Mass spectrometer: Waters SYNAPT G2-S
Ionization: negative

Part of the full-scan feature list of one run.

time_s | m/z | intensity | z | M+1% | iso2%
186 | 518.167 | 1.5e3 | - | - | -
186 | 231.087 | 1.0e3 | - | - | -
186 | 373.150 | 9.7e2 | - | - | -
186 | 417.166 | 9.2e2 | - | - | -
186 | 218.086 | 7.2e2 | - | - | -
186 | 313.166 | 6.8e2 | - | - | -
186 | 309.081 | 6.7e2 | - | - | -
186 | 150.092 | 4.7e2 | - | - | -
186 | 274.011 | 2.9e2 | - | - | -
187 | 223.061 | 1.6e3 | - | - | -
187 | 209.044 | 1.4e3 | - | - | -
187 | 433.078 | 1.3e3 | - | - | -
187 | 283.155 | 1.2e3 | - | - | -
187 | 413.145 | 1.1e3 | - | - | -
187 | 229.107 | 7.1e2 | - | - | -
187 | 568.113 | 3.6e2 | - | - | -
187 | 197.117 | 2.9e2 | - | - | -
187 | 178.087 | 2.5e2 | - | - | -
189 | 379.213 | 3.1e3 | - | - | -
189 | 399.165 | 2.7e3 | 1 | 24 | -
189 | 211.060 | 2.1e3 | - | - | -
189 | 307.175 | 1.5e3 | - | - | -
189 | 315.181 | 6.1e2 | - | - | -
189 | 361.128 | 5.2e2 | - | - | -
189 | 192.066 | 4.7e2 | - | - | -
189 | 609.147 | 4.5e2 | - | - | -
189 | 124.007 | 4.4e2 | - | - | -
189 | 443.188 | 3.3e2 | - | - | -
189 | 391.199 | 2.9e2 | - | - | -
189 | 195.065 | 2.5e2 | - | - | -
190 | 262.111 | 2.6e3 | - | - | -
190 | 431.191 | 2.4e3 | 1 | 23 | -
190 | 178.050 | 9.6e2 | - | - | -
190 | 547.145 | 7.2e2 | - | - | -
190 | 429.176 | 6.6e2 | - | - | -
190 | 447.188 | 5.1e2 | - | - | -
190 | 565.120 | 3.7e2 | - | - | -
190 | 282.098 | 2.8e2 | - | - | -
191 | 248.092 | 3.9e3 | - | - | -
191 | 637.141 | 2.6e3 | 1 | 29 | -
191 | 358.150 | 2.4e3 | - | - | -
191 | 276.091 | 2.4e3 | - | - | -
191 | 162.022 | 1.2e3 | - | - | -
191 | 243.124 | 1.1e3 | - | - | -
191 | 306.138 | 9.2e2 | - | - | -
191 | 382.190 | 8.8e2 | - | - | -
191 | 199.133 | 8.6e2 | - | - | -
191 | 415.121 | 7.1e2 | - | - | -
191 | 227.038 | 5.4e2 | - | - | -
191 | 215.128 | 5.2e2 | - | - | -
191 | 343.139 | 5.2e2 | - | - | -
191 | 379.178 | 4.3e2 | - | - | -
191 | 189.988 | 3.2e2 | - | - | -
192 | 261.007 | 2.9e3 | - | - | -
192 | 439.160 | 2.8e3 | - | - | -
192 | 171.102 | 1.7e3 | - | - | -
192 | 418.209 | 1.4e3 | - | - | -
192 | 383.131 | 1.4e3 | - | - | -
192 | 128.035 | 1.4e3 | - | - | -
192 | 417.212 | 1.2e3 | - | - | -
192 | 200.129 | 1.2e3 | - | - | -
192 | 236.092 | 1.1e3 | - | - | -
192 | 256.118 | 1.1e3 | - | - | -
192 | 273.171 | 1.1e3 | - | - | -
192 | 226.107 | 9.4e2 | - | - | -
192 | 157.086 | 6.7e2 | - | - | -
192 | 285.170 | 3.6e2 | - | - | -
192 | 427.106 | 3.6e2 | - | - | -
192 | 297.169 | 2.7e2 | - | - | -
193 | 158.060 | 3.8e3 | - | - | -
193 | 195.113 | 3.7e3 | - | - | -
193 | 217.144 | 2.8e3 | - | - | -
193 | 186.056 | 2.1e3 | - | - | -
193 | 403.160 | 1.5e3 | - | - | -
193 | 585.218 | 1.5e3 | - | - | -
193 | 306.995 | 1.0e3 | - | - | -
193 | 453.175 | 8.0e2 | - | - | -
193 | 389.144 | 7.6e2 | - | - | -
193 | 255.123 | 5.4e2 | - | - | -
193 | 212.092 | 5.1e2 | - | - | -
193 | 261.131 | 4.8e2 | - | - | -
193 | 449.109 | 4.5e2 | - | - | -
193 | 310.126 | 3.6e2 | - | - | -
193 | 547.150 | 3.1e2 | - | - | -
193 | 577.119 | 2.9e2 | - | - | -
194 | 359.171 | 4.4e3 | - | - | -
194 | 271.155 | 4.0e3 | 1 | 11 | -
194 | 240.123 | 2.7e3 | - | - | -
194 | 385.149 | 2.0e3 | - | - | -
194 | 461.072 | 1.3e3 | - | - | -
194 | 348.174 | 9.5e2 | - | - | -
194 | 433.207 | 7.7e2 | - | - | -
194 | 665.290 | 6.9e2 | - | - | -
194 | 391.140 | 6.5e2 | - | - | -
194 | 357.083 | 5.6e2 | - | - | -
194 | 329.122 | 3.4e2 | - | - | -
195 | 346.133 | 1.2e3 | - | - | -
195 | 193.035 | 1.1e3 | - | - | -
195 | 308.153 | 8.4e2 | - | - | -
195 | 379.198 | 8.3e2 | - | - | -
195 | 186.113 | 8.2e2 | - | - | -
195 | 451.157 | 7.7e2 | - | - | -
195 | 508.222 | 7.1e2 | 1 | 44 | -
195 | 293.015 | 6.8e2 | - | - | -
195 | 262.010 | 6.3e2 | - | - | -
195 | 311.149 | 4.6e2 | - | - | -
195 | 219.999 | 4.5e2 | - | - | -
195 | 415.197 | 3.2e2 | - | - | -
195 | 134.061 | 2.9e2 | - | - | -
195 | 167.071 | 2.8e2 | - | - | -
195 | 427.160 | 2.7e2 | - | - | -
195 | 557.137 | 2.5e2 | - | - | -
196 | 433.114 | 4.6e3 | 1 | 35 | -
196 | 175.024 | 4.5e3 | 1 | 11 | -
196 | 113.024 | 3.4e3 | - | - | -
196 | 435.223 | 2.7e3 | 1 | 11 | -
196 | 371.095 | 1.2e3 | - | - | -
196 | 127.076 | 1.1e3 | - | - | -
196 | 333.156 | 1.0e3 | - | - | -
196 | 389.180 | 9.5e2 | - | - | -
196 | 301.165 | 6.8e2 | - | - | -
196 | 335.170 | 4.1e2 | - | - | -
196 | 367.175 | 3.5e2 | - | - | -
196 | 391.195 | 3.4e2 | - | - | -
196 | 260.094 | 3.3e2 | - | - | -
196 | 475.085 | 3.2e2 | - | - | -
197 | 267.030 | 2.8e3 | - | - | -
197 | 269.045 | 2.1e3 | - | - | -
197 | 258.134 | 1.9e3 | - | - | -
197 | 467.059 | 1.6e3 | - | - | -
197 | 607.130 | 1.5e3 | 1 | 28 | -
197 | 194.082 | 5.9e2 | - | - | -
197 | 325.093 | 5.7e2 | - | - | -
197 | 539.124 | 2.8e2 | - | - | -
197 | 185.118 | 2.7e2 | - | - | -
198 | 359.135 | 4.0e3 | - | - | -
198 | 276.090 | 1.4e3 | - | - | -
198 | 418.208 | 1.3e3 | - | - | -
198 | 407.193 | 6.9e2 | - | - | -
198 | 399.130 | 6.3e2 | - | - | -
198 | 346.096 | 6.2e2 | - | - | -
198 | 244.082 | 6.1e2 | - | - | -
198 | 395.135 | 6.1e2 | - | - | -
198 | 381.013 | 4.5e2 | - | - | -
198 | 447.223 | 4.1e2 | - | - | -
200 | 419.098 | 4.1e3 | - | - | -
200 | 223.108 | 3.1e3 | - | - | -
200 | 224.093 | 1.7e3 | - | - | -
200 | 425.181 | 1.0e3 | - | - | -
200 | 429.212 | 8.9e2 | - | - | -
200 | 287.186 | 4.4e2 | - | - | -
200 | 463.126 | 2.6e2 | - | - | -
200 | 179.034 | 2.5e2 | - | - | -
200 | 196.007 | 2.5e2 | - | - | -
201 | 383.132 | 2.1e3 | - | - | -
201 | 248.093 | 2.1e3 | - | - | -
201 | 301.144 | 1.7e3 | - | - | -
201 | 115.003 | 1.6e3 | - | - | -
201 | 499.160 | 8.4e2 | - | - | -
201 | 336.148 | 3.4e2 | - | - | -
202 | 466.112 | 4.1e3 | 1 | 25 | -
202 | 461.109 | 3.8e3 | - | - | -
202 | 277.129 | 3.1e3 | - | - | -
202 | 505.172 | 1.4e3 | - | - | -
202 | 345.155 | 9.7e2 | - | - | -
202 | 413.146 | 2.6e2 | - | - | -
203 | 175.024 | 4.6e3 | - | - | -
203 | 681.277 | 3.8e3 | - | - | -
203 | 524.154 | 2.9e3 | - | - | -
203 | 592.277 | 2.6e3 | - | - | -
203 | 248.005 | 2.4e3 | - | - | -
203 | 331.139 | 1.9e3 | - | - | -
203 | 242.996 | 1.7e3 | - | - | -
203 | 400.168 | 1.3e3 | - | - | -
203 | 197.082 | 1.2e3 | - | - | -
203 | 615.263 | 1.1e3 | - | - | -
203 | 131.050 | 9.7e2 | - | - | -
203 | 119.050 | 8.3e2 | - | - | -
203 | 373.149 | 8.2e2 | - | - | -
203 | 388.180 | 7.9e2 | - | - | -
203 | 153.092 | 7.5e2 | - | - | -
203 | 310.075 | 5.8e2 | - | - | -
203 | 360.142 | 5.2e2 | - | - | -
203 | 525.225 | 4.0e2 | - | - | -
203 | 214.965 | 3.7e2 | - | - | -
203 | 543.045 | 3.7e2 | - | - | -
203 | 351.018 | 3.6e2 | - | - | -
203 | 445.208 | 3.4e2 | - | - | -
203 | 129.019 | 2.9e2 | - | - | -
204 | 435.223 | 2.0e3 | 1 | 25 | -
204 | 459.093 | 1.6e3 | - | - | -
204 | 237.112 | 1.4e3 | - | - | -
204 | 274.069 | 1.3e3 | - | - | -
204 | 137.096 | 1.1e3 | - | - | -
204 | 604.242 | 1.1e3 | 1 | 48 | -
204 | 441.175 | 9.5e2 | - | - | -
204 | 336.040 | 6.8e2 | - | - | -
204 | 626.223 | 5.8e2 | - | - | -
204 | 449.204 | 5.5e2 | - | - | -
204 | 453.178 | 4.7e2 | - | - | -
204 | 733.367 | 3.8e2 | - | - | -
204 | 247.018 | 2.7e2 | - | - | -
205 | 773.396 | 3.0e3 | - | - | -
205 | 185.082 | 1.9e3 | - | - | -
205 | 321.156 | 1.8e3 | - | - | -
205 | 219.069 | 1.7e3 | - | - | -
205 | 137.060 | 4.2e2 | - | - | -
205 | 477.103 | 3.4e2 | - | - | -
206 | 247.155 | 3.4e3 | - | - | -
206 | 264.124 | 1.4e3 | - | - | -
206 | 377.197 | 1.1e3 | 1 | 34 | -
206 | 245.139 | 6.6e2 | - | - | -
206 | 317.196 | 5.8e2 | - | - | -
206 | 281.139 | 5.6e2 | - | - | -
206 | 735.380 | 5.3e2 | - | - | -
206 | 139.039 | 4.7e2 | - | - | -
206 | 353.183 | 3.7e2 | - | - | -
206 | 269.136 | 3.1e2 | - | - | -
206 | 381.154 | 3.0e2 | - | - | -
206 | 447.025 | 2.9e2 | - | - | -
206 | 647.127 | 2.7e2 | - | - | -
207 | 533.167 | 2.7e3 | - | - | -
207 | 265.144 | 2.2e3 | - | - | -
207 | 377.145 | 2.1e3 | - | - | -
207 | 186.113 | 1.8e3 | - | - | -
207 | 244.083 | 1.7e3 | - | - | -
207 | 282.135 | 1.2e3 | - | - | -
207 | 320.117 | 1.0e3 | 1 | 20 | -
207 | 353.034 | 8.3e2 | 1 | 31 | -
207 | 200.092 | 7.5e2 | - | - | -
207 | 393.125 | 6.5e2 | - | - | -
207 | 607.135 | 2.9e2 | - | - | -
207 | 253.072 | 2.8e2 | - | - | -
208 | 218.996 | 4.3e3 | - | - | -
208 | 489.103 | 3.3e3 | - | - | -
208 | 313.072 | 1.5e3 | - | - | -
208 | 735.334 | 1.4e3 | - | - | -
208 | 319.140 | 1.3e3 | - | - | -
208 | 283.130 | 1.1e3 | - | - | -
208 | 527.047 | 3.6e2 | - | - | -
208 | 379.176 | 3.5e2 | - | - | -
208 | 285.169 | 3.4e2 | - | - | -
208 | 357.155 | 3.1e2 | - | - | -
209 | 837.319 | 4.0e3 | - | - | -
209 | 218.049 | 3.7e3 | 1 | 10 | -
209 | 273.077 | 3.5e3 | - | - | -
209 | 455.190 | 3.5e3 | 1 | 20 | 7
209 | 751.376 | 3.0e3 | - | - | -
209 | 141.092 | 2.3e3 | - | - | -
209 | 628.241 | 2.3e3 | 1 | 33 | 11
209 | 505.173 | 7.3e2 | - | - | -
209 | 471.092 | 6.5e2 | - | - | -
209 | 327.182 | 4.5e2 | - | - | -
209 | 461.068 | 4.2e2 | - | - | -
209 | 333.193 | 3.9e2 | - | - | -
209 | 648.237 | 3.6e2 | - | - | -
211 | 433.114 | 3.4e3 | - | - | -
211 | 625.142 | 2.4e3 | 1 | 29 | -
211 | 491.120 | 1.7e3 | - | - | -
211 | 365.087 | 9.1e2 | - | - | -
211 | 163.039 | 8.9e2 | - | - | -
211 | 389.144 | 7.4e2 | - | - | -
211 | 207.063 | 7.4e2 | - | - | -
211 | 248.095 | 6.8e2 | - | - | -
211 | 256.155 | 6.8e2 | - | - | -
211 | 261.135 | 6.0e2 | - | - | -
211 | 142.087 | 5.9e2 | - | - | -
211 | 604.204 | 4.4e2 | - | - | -
211 | 665.339 | 4.2e2 | - | - | -
211 | 507.156 | 3.4e2 | - | - | -
211 | 405.176 | 2.6e2 | - | - | -
212 | 445.078 | 4.2e3 | 1 | 26 | -
212 | 582.225 | 7.0e2 | - | - | -
212 | 467.061 | 6.2e2 | - | - | -
212 | 431.155 | 4.0e2 | - | - | -
212 | 318.139 | 3.7e2 | - | - | -
212 | 381.158 | 3.1e2 | - | - | -
212 | 518.167 | 2.9e2 | - | - | -
212 | 244.157 | 2.6e2 | - | - | -
212 | 118.980 | 2.5e2 | - | - | -
212 | 502.020 | 2.5e2 | - | - | -
213 | 321.155 | 3.0e3 | 1 | 12 | -
213 | 371.081 | 2.6e3 | - | - | -
213 | 469.077 | 2.0e3 | 1 | 22 | 11
213 | 240.124 | 1.9e3 | - | - | -
213 | 380.175 | 1.9e3 | - | - | -
213 | 243.077 | 1.3e3 | - | - | -
213 | 651.157 | 1.3e3 | - | - | -
213 | 258.134 | 1.1e3 | - | - | -
213 | 361.150 | 1.0e3 | - | - | -
213 | 100.003 | 4.9e2 | - | - | -
213 | 441.086 | 4.5e2 | - | - | -
213 | 174.955 | 4.1e2 | - | - | -
213 | 127.076 | 3.8e2 | - | - | -
213 | 220.992 | 3.3e2 | - | - | -
213 | 259.118 | 2.6e2 | - | - | -
214 | 242.140 | 4.6e3 | 1 | 15 | -
214 | 231.123 | 1.3e3 | - | - | -
214 | 309.145 | 1.2e3 | - | - | -
214 | 271.063 | 1.1e3 | - | - | -
214 | 392.183 | 8.1e2 | - | - | -
214 | 417.213 | 7.4e2 | - | - | -
214 | 477.234 | 7.2e2 | - | - | -
214 | 406.210 | 6.8e2 | - | - | -
214 | 333.153 | 5.0e2 | - | - | -
214 | 199.098 | 4.8e2 | - | - | -
214 | 297.171 | 4.4e2 | - | - | -
214 | 404.174 | 3.7e2 | - | - | -
214 | 199.134 | 3.2e2 | - | - | -
214 | 130.965 | 2.7e2 | - | - | -
214 | 223.080 | 2.6e2 | - | - | -
214 | 428.200 | 2.5e2 | - | - | -
215 | 413.146 | 2.2e3 | - | - | -
215 | 647.122 | 4.6e2 | - | - | -
215 | 171.102 | 3.5e2 | - | - | -
215 | 382.108 | 3.1e2 | - | - | -
215 | 403.161 | 2.7e2 | - | - | -
215 | 202.933 | 2.5e2 | - | - | -
216 | 359.135 | 2.2e3 | - | - | -
216 | 371.171 | 1.8e3 | - | - | -
216 | 489.069 | 9.1e2 | - | - | -
216 | 566.133 | 5.5e2 | - | - | -
216 | 270.008 | 5.2e2 | - | - | -
216 | 273.170 | 4.2e2 | - | - | -
216 | 231.122 | 3.5e2 | - | - | -
216 | 461.076 | 3.5e2 | - | - | -
216 | 435.126 | 3.4e2 | - | - | -
216 | 677.138 | 3.2e2 | - | - | -
216 | 226.018 | 2.6e2 | - | - | -
217 | 324.157 | 4.3e3 | - | - | -
217 | 193.035 | 2.1e3 | - | - | -
217 | 271.155 | 1.6e3 | - | - | -
217 | 177.095 | 1.6e3 | - | - | -
217 | 399.127 | 1.2e3 | - | - | -
217 | 218.085 | 9.0e2 | - | - | -
217 | 297.135 | 3.7e2 | - | - | -
217 | 432.197 | 2.8e2 | - | - | -
217 | 223.097 | 2.6e2 | - | - | -
218 | 184.097 | 3.8e3 | - | - | -
218 | 348.147 | 1.2e3 | - | - | -
218 | 137.024 | 8.5e2 | - | - | -
218 | 415.197 | 7.4e2 | - | - | -
218 | 422.150 | 6.2e2 | - | - | -
218 | 362.162 | 5.7e2 | - | - | -
218 | 252.086 | 4.8e2 | - | - | -
218 | 132.048 | 3.2e2 | - | - | -
218 | 343.140 | 2.7e2 | - | - | -
219 | 449.109 | 2.0e3 | - | - | -
219 | 240.124 | 2.0e3 | - | - | -
219 | 345.156 | 1.2e3 | - | - | -
219 | 284.111 | 9.5e2 | - | - | -
219 | 198.113 | 7.0e2 | - | - | -
219 | 171.139 | 5.1e2 | - | - | -
219 | 251.129 | 3.4e2 | - | - | -
219 | 330.100 | 2.7e2 | - | - | -
220 | 656.233 | 2.8e3 | - | - | -
220 | 273.077 | 7.3e2 | - | - | -
220 | 227.165 | 5.2e2 | - | - | -
220 | 103.003 | 3.3e2 | - | - | -
220 | 259.027 | 3.0e2 | - | - | -
220 | 459.058 | 2.4e2 | - | - | -
222 | 636.177 | 4.1e3 | 1 | 37 | 14
222 | 175.097 | 2.5e3 | - | - | -
222 | 485.108 | 2.4e3 | - | - | -
222 | 241.087 | 2.2e3 | - | - | -
222 | 873.204 | 1.8e3 | - | - | -
222 | 863.206 | 1.8e3 | - | - | -
222 | 455.074 | 7.0e2 | - | - | -
222 | 270.049 | 4.8e2 | - | - | -
222 | 885.191 | 3.4e2 | - | - | -
223 | 445.078 | 3.1e3 | 1 | 23 | -
223 | 622.195 | 2.8e3 | 1 | 42 | -
223 | 660.149 | 1.7e3 | - | - | -
223 | 399.166 | 1.3e3 | - | - | -
223 | 272.053 | 1.1e3 | - | - | -
223 | 435.223 | 1.1e3 | - | - | -
223 | 267.123 | 8.9e2 | - | - | -
223 | 344.118 | 8.5e2 | - | - | -
223 | 334.024 | 4.7e2 | - | - | -
223 | 402.159 | 3.0e2 | - | - | -
223 | 706.146 | 2.6e2 | - | - | -
224 | 204.998 | 1.4e3 | - | - | -
224 | 439.162 | 6.8e2 | - | - | -
224 | 650.150 | 6.5e2 | - | - | -
224 | 445.106 | 6.1e2 | - | - | -
224 | 489.103 | 4.7e2 | - | - | -
224 | 449.203 | 4.3e2 | - | - | -
224 | 660.161 | 4.0e2 | - | - | -
224 | 124.048 | 3.8e2 | - | - | -
224 | 299.149 | 3.6e2 | - | - | -
224 | 411.168 | 3.5e2 | - | - | -
224 | 147.045 | 3.0e2 | - | - | -
224 | 353.034 | 2.9e2 | - | - | -
225 | 409.141 | 4.1e3 | 1 | 22 | -
225 | 336.149 | 1.9e3 | 1 | 16 | -
225 | 879.220 | 1.8e3 | 1 | 46 | -
225 | 307.134 | 1.6e3 | - | - | -
225 | 319.139 | 1.2e3 | - | - | -
225 | 131.050 | 9.0e2 | - | - | -
225 | 594.294 | 8.7e2 | - | - | -
